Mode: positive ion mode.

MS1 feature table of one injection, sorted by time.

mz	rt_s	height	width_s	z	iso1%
641.271	220	3.9e4	11	1	22
405.196	220	3.6e4	11	2	35
834.409	220	2.9e4	11	2	96
405.446	220	2.8e4	8	-	-
405.461	220	2.8e4	9	-	-
570.325	220	2.7e4	11	2	83
405.201	220	2.6e4	11	2	48
304.646	220	2.5e4	11	-	-
154.000	220	2.3e4	8	-	-
562.334	220	2.2e4	9	-	-
579.271	220	2.0e4	11	-	-
1104.708	220	1.9e4	9	-	-
1123.720	220	1.9e4	12	1	73
608.275	220	1.7e4	11	-	-
829.390	220	1.7e4	11	2	67
1102.617	220	1.6e4	13	-	-
154.998	220	1.4e4	12	-	-
153.998	220	1.3e4	8	-	-
154.996	220	1.3e4	8	-	-
405.217	220	1.2e4	12	-	-
1280.556	220	1.2e4	13	-	-
154.997	220	1.2e4	11	-	-
405.456	220	1.2e4	13	-	-
304.629	220	1.2e4	8	-	-
265.948	220	1.2e4	9	-	-
405.205	220	1.2e4	12	-	-
304.627	220	1.1e4	11	-	-
1125.613	220	1.0e4	31	-	-
613.277	220	9.6e3	9	-	-
223.527	220	9.5e3	19	-	-
1102.772	220	9.2e3	11	-	-
611.300	220	8.6e3	12	-	-
810.339	222	4.8e4	9	2	84
1360.764	222	4.3e4	9	2	205
380.032	222	3.9e4	11	1	16
304.642	222	3.4e4	13	2	34
405.210	222	3.3e4	11	2	27
1114.555	222	3.3e4	11	2	112
304.636	222	2.5e4	11	2	31
235.183	222	2.3e4	7	-	-
269.948	222	2.2e4	12	-	-
309.986	222	1.8e4	11	-	-
657.266	222	1.6e4	11	-	-
203.097	222	1.4e4	14	-	-
154.002	222	9.4e3	11	-	-
308.005	224	3.4e4	9	-	-
154.001	224	1.9e4	9	-	-
821.911	224	1.4e4	11	-	-
153.999	224	1.4e4	9	-	-
267.949	224	1.2e4	14	-	-
534.937	224	1.0e4	11	-	-
810.326	224	1.0e4	14	2	130
154.002	224	9.6e3	11	-	-
1080.220	224	9.2e3	11	3	277
1118.650	224	9.0e3	9	-	-
308.008	225	1.0e4	14	-	-
265.953	232	2.2e4	9	-	-
377.041	235	1.2e4	19	-	-
811.901	238	1.1e4	11	-	-
818.897	238	1.1e4	7	-	-
1114.553	252	5.6e4	6	2	95
641.271	252	4.8e4	6	-	-
405.196	252	4.5e4	6	2	36
304.634	252	4.2e4	6	-	-
405.209	252	4.0e4	8	-	-
380.032	252	3.8e4	5	-	-
304.636	252	3.7e4	6	2	19
154.001	252	3.5e4	6	-	-
570.325	252	3.3e4	10	2	81
304.646	252	3.3e4	6	-	-
405.201	252	3.3e4	8	2	50
834.410	252	3.0e4	8	2	110
405.447	252	2.9e4	6	-	-
405.460	252	2.9e4	8	-	-
1080.553	252	2.8e4	9	-	-
405.451	252	2.5e4	8	-	-
313.992	252	2.4e4	6	-	-
269.948	252	2.3e4	6	-	-
579.270	252	2.3e4	6	-	-
1080.889	252	2.3e4	6	-	-
657.266	252	2.3e4	12	-	-
608.274	252	1.9e4	8	-	-
311.988	252	1.8e4	6	-	-
309.986	252	1.8e4	8	-	-
154.999	252	1.8e4	6	-	-
203.097	252	1.8e4	10	-	-
405.219	252	1.7e4	8	-	-
405.205	252	1.7e4	12	-	-
829.388	252	1.7e4	11	-	-
305.142	252	1.7e4	8	-	-
153.998	252	1.7e4	6	-	-
154.998	252	1.6e4	8	-	-
308.977	252	1.4e4	12	-	-
550.852	252	1.3e4	10	-	-
821.893	252	1.1e4	14	-	-
154.997	252	1.0e4	6	-	-
810.978	252	1.0e4	12	-	-
155.000	252	9.4e3	10	-	-
117.590	252	9.3e3	10	-	-
1081.225	252	9.1e3	14	-	-
1361.671	252	8.5e3	7	-	-
304.634	270	4.2e4	18	2	19
405.196	270	3.9e4	18	2	38
235.176	270	3.9e4	23	-	-
405.447	270	3.5e4	18	-	-
311.992	270	3.3e4	18	-	-
818.397	270	2.8e4	6	2	55
818.369	270	2.1e4	10	-	-
153.999	270	1.9e4	5	-	-
223.534	270	1.9e4	18	-	-
154.997	270	1.5e4	16	-	-
265.949	270	8.9e3	20	-	-
1361.265	271	5.8e4	12	2	86
834.409	271	2.9e4	10	2	84
641.271	271	2.7e4	12	-	-
304.646	271	2.2e4	18	-	-
405.460	271	2.1e4	10	-	-
154.001	271	2.0e4	10	-	-
269.948	271	1.7e4	9	-	-
405.201	271	1.7e4	10	-	-
305.143	271	1.4e4	16	-	-
843.456	271	1.0e4	138	-	-
308.977	271	8.8e3	17	-	-
609.238	273	4.8e4	12	1	19
810.339	273	4.3e4	10	2	82
380.032	273	3.6e4	15	-	-
610.306	273	2.2e4	18	-	-
307.989	273	1.9e4	10	-	-
570.326	273	1.8e4	16	2	75
551.352	273	1.7e4	16	-	-
1104.707	273	1.7e4	15	-	-
1102.621	273	1.5e4	15	-	-
608.274	273	9.7e3	12	-	-
810.455	274	3.2e4	10	2	90
312.998	274	3.0e4	7	-	-
1114.554	274	2.9e4	16	2	104
405.210	274	2.8e4	10	2	28
304.644	274	1.6e4	13	-	-
1102.636	274	1.5e4	18	-	-
379.038	274	1.3e4	16	-	-
657.266	274	1.3e4	10	-	-
1120.732	274	1.1e4	16	-	-
154.999	274	1.1e4	12	-	-
153.998	274	1.1e4	9	-	-
203.097	274	1.0e4	15	-	-
1126.048	274	1.0e4	12	-	-
1080.220	274	1.0e4	12	3	143
561.843	274	9.4e3	173	-	-
308.009	274	9.3e3	10	-	-
405.205	277	9.5e3	16	-	-
1336.876	277	8.7e3	185	-	-
1360.759	281	5.0e4	6	-	-
312.998	281	4.1e4	5	-	-
311.988	281	2.8e4	16	-	-
811.877	281	2.6e4	6	-	-
534.937	281	2.6e4	24	-	-
579.269	281	2.2e4	6	-	-
626.279	281	2.2e4	18	-	-
811.901	281	2.0e4	18	-	-
405.452	281	2.0e4	6	-	-
1081.223	281	1.9e4	10	-	-
313.992	281	1.9e4	6	-	-
376.028	281	1.6e4	6	-	-
818.869	281	1.5e4	6	2	53
1495.744	281	1.5e4	18	-	-
611.263	281	1.1e4	18	-	-
378.040	281	1.1e4	20	-	-
550.853	281	1.1e4	20	-	-
223.531	281	9.2e3	13	-	-
304.634	292	5.6e4	7	2	30
1360.762	292	5.2e4	10	2	240
235.176	292	5.2e4	12	1	24
405.447	292	5.0e4	10	-	-
551.352	292	4.8e4	11	-	-
1114.553	292	4.7e4	10	2	74
641.271	292	4.2e4	10	-	-
380.032	292	4.1e4	9	1	17
570.325	292	4.0e4	10	2	96
1080.553	292	3.4e4	7	-	-
304.636	292	3.3e4	10	2	28
405.209	292	3.0e4	10	-	-
304.646	292	2.9e4	10	-	-
834.409	292	2.9e4	10	2	85
818.396	292	2.8e4	10	2	144
405.460	292	2.8e4	10	-	-
269.948	292	2.7e4	8	-	-
626.345	292	2.7e4	14	-	-
657.266	292	2.5e4	10	-	-
405.201	292	2.5e4	10	2	43
1102.617	292	2.4e4	10	-	-
154.997	292	2.3e4	7	-	-
405.452	292	2.2e4	10	-	-
153.998	292	2.1e4	7	-	-
1495.752	292	2.1e4	12	-	-
1116.056	292	2.1e4	12	-	-
829.390	292	2.0e4	12	2	90
265.949	292	2.0e4	7	-	-
154.000	292	1.9e4	12	-	-
818.371	292	1.8e4	10	2	63
579.270	292	1.8e4	10	-	-
